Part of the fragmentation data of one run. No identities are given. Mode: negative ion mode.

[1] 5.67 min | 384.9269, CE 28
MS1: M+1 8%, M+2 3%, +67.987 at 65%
strong (>30%): 112.9818
weak (<5%): 113.9848 115.0337 172.9681 180.9571 232.9973 278.9690 297.9837

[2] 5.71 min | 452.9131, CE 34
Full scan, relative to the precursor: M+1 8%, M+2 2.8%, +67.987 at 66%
strong (>30%): 112.9817
weak (<5%): 113.9840 130.0118 149.9960 170.1043 170.9947 180.9640 233.0245 314.9812

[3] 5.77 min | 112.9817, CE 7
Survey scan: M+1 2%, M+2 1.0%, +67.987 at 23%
strong (>30%): 112.9803

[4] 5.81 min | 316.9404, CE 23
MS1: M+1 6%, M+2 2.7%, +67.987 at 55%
strong (>30%): 112.9812
medium (5-30%): 113.9855
weak (<5%): 140.9844 143.0139 147.0386 169.9815 228.9760 230.0405 242.9988 276.9756

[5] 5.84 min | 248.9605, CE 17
strong (>30%): 112.9828
medium (5-30%): 148.0622 154.9884 176.9983 202.0056 228.9599

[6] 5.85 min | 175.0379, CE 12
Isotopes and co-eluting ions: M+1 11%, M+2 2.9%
strong (>30%): 175.0369
medium (5-30%): 101.0034 119.0130 132.9937
weak (<5%): 102.0022 102.9963 129.0318 133.0093 143.0132 146.0228

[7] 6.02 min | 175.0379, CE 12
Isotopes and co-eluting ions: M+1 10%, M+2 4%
strong (>30%): 175.0383
medium (5-30%): 112.9988 116.9981 119.0112 120.0077
weak (<5%): 101.0034 102.9825 121.0079 133.0294 143.0098

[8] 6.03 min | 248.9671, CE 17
strong (>30%): 248.9660
weak (<5%): 119.0079 119.0480 119.9230 151.0172 162.0990 173.0738 192.0054 229.9862 231.9938

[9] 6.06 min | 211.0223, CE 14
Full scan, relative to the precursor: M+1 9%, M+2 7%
strong (>30%): 131.0644
medium (5-30%): 104.9885 119.0138 125.0213 128.9868 132.0693 136.9379 175.0356 177.0262 211.0227

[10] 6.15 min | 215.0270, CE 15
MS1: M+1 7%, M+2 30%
strong (>30%): 113.9890 132.0833 144.0026 162.0724 170.9864 174.9968 187.0077 198.8752
medium (5-30%): 145.0273 172.0371

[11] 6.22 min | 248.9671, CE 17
strong (>30%): 248.9659
medium (5-30%): 120.9741 120.9893
weak (<5%): 107.0477 109.0004 133.0014 135.0398 139.0355 148.8895 156.9801

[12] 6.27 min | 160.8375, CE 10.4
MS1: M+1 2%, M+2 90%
strong (>30%): 160.8348
medium (5-30%): 118.0284 145.8851

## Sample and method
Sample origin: Homo sapiens
Acquired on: Agilent 6550 QTOF
Material: follicular fluid
Method: HILIC negative mode
Run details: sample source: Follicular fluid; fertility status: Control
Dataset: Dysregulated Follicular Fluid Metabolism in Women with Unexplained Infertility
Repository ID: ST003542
